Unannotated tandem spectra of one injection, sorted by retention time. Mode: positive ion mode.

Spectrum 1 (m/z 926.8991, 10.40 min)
536.615:100.0
599.505:3.4
601.520:25.2
603.528:8.2
604.536:13.9
605.543:13.0
626.527:5.4
627.536:34.4
629.552:28.3
909.792:24.9

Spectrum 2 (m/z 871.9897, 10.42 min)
184.072:100.0
573.483:71.3
574.484:36.9
575.510:60.9
593.691:38.2
599.499:57.7
600.505:32.5
601.528:52.3
601.551:26.6
687.642:34.7

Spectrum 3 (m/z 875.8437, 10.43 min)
574.494:10.1
575.505:73.0
576.508:97.1
577.520:61.8
578.523:85.5
601.521:67.4
602.524:100.0
603.538:16.2
604.540:34.3
858.767:39.5

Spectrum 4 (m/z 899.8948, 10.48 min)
577.520:7.0
578.524:7.4
599.508:24.2
600.509:29.3
601.523:100.0
602.526:37.2
603.538:49.4
627.535:4.0
882.757:25.6
883.777:20.5

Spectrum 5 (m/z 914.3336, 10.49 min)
601.523:23.5
609.873:26.5
610.877:30.5
611.884:24.7
612.887:14.5
613.893:4.9
615.540:27.4
617.555:20.9
897.793:6.4
914.334:100.0

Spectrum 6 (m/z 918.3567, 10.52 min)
612.888:10.3
613.894:86.9
614.899:9.8
918.357:100.0

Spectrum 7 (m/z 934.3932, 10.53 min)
102.128:17.0
612.874:1.5
613.892:22.2
614.901:1.8
628.916:3.0
629.918:47.1
630.928:4.3
931.779:1.3
934.384:100.0

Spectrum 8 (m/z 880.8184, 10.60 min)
577.513:3.6
578.522:10.0
579.527:21.3
580.530:24.6
581.535:15.1
604.540:4.1
605.542:11.9
606.546:17.3
607.550:12.2
880.819:100.0

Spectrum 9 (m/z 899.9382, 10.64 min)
577.529:4.6
578.534:4.7
599.505:37.2
600.508:73.9
601.522:92.3
602.525:100.0
603.539:33.3
604.548:6.8
626.537:4.6
882.770:52.3

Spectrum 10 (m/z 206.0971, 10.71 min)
64.932:21.7
127.952:27.1
146.065:7.2
149.022:79.4
150.026:71.8
150.036:44.0
164.960:100.0
170.969:7.8
171.962:35.4
187.994:37.0

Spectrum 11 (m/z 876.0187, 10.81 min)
575.504:49.0
576.507:100.0
577.518:52.3
578.524:53.4
601.523:38.8
602.521:84.5
603.530:17.7
604.538:24.0
690.654:29.8
858.776:12.1

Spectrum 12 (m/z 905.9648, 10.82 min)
578.525:11.0
603.536:61.8
604.540:86.2
605.551:73.7
606.554:100.0
607.572:12.1
608.569:22.5
631.569:6.2
632.573:14.8
888.815:14.5

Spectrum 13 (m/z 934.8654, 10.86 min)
603.530:3.2
604.532:4.4
605.545:5.6
606.550:3.9
631.568:3.2
632.564:4.2
633.578:9.1
634.576:9.2
635.583:6.4
934.864:100.0

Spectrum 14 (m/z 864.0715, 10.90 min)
563.541:46.9
564.545:100.0
577.525:7.9
578.523:16.4
589.556:31.4
590.561:69.2
592.567:4.2
603.541:3.3
604.543:6.9
846.803:22.0

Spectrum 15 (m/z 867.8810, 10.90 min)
253.252:3.2
578.688:2.4
579.535:73.3
580.539:100.0
865.045:2.6

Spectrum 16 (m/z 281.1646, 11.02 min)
121.030:3.5
122.032:4.0
123.033:3.5
149.023:53.7
150.026:89.5
151.028:100.0
205.086:3.7
206.086:8.1
207.092:17.6
281.166:24.2

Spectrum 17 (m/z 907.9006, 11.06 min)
577.517:3.2
578.522:10.0
580.539:3.0
605.551:51.5
606.556:100.0
607.568:22.5
608.571:44.9
625.517:3.2
633.580:3.9
634.583:10.4

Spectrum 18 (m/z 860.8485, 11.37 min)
519.513:1.4
533.532:5.9
559.544:3.9
561.559:42.6
563.575:22.2
587.577:12.3
589.591:26.5
675.630:14.9
843.831:2.1
860.845:100.0

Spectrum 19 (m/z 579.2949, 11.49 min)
301.141:100.0
579.295:16.5

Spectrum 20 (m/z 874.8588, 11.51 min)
184.072:2.1
575.506:28.3
575.578:5.4
577.520:16.5
577.592:2.8
601.522:18.6
603.539:6.8
603.612:9.2
689.648:100.0
857.761:2.9

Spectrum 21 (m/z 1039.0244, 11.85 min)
648.738:100.0
649.740:2.0
1039.021:14.0

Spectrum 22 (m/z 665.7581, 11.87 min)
300.326:100.0
301.331:74.9
328.362:2.8
329.360:2.1
338.378:5.8
339.383:5.0
496.280:2.4
553.341:2.9
609.396:3.2
630.529:2.1

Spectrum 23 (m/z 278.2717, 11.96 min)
98.976:8.9
121.028:3.4
149.023:100.0
158.012:21.6
205.086:21.3
218.071:3.2

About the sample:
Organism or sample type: Mus musculus
Sample: treatment: high-fat diet plus streptozotocin; time: 24 weeks of age; strain: C57BL/6; material: dorsal root ganglia
Project: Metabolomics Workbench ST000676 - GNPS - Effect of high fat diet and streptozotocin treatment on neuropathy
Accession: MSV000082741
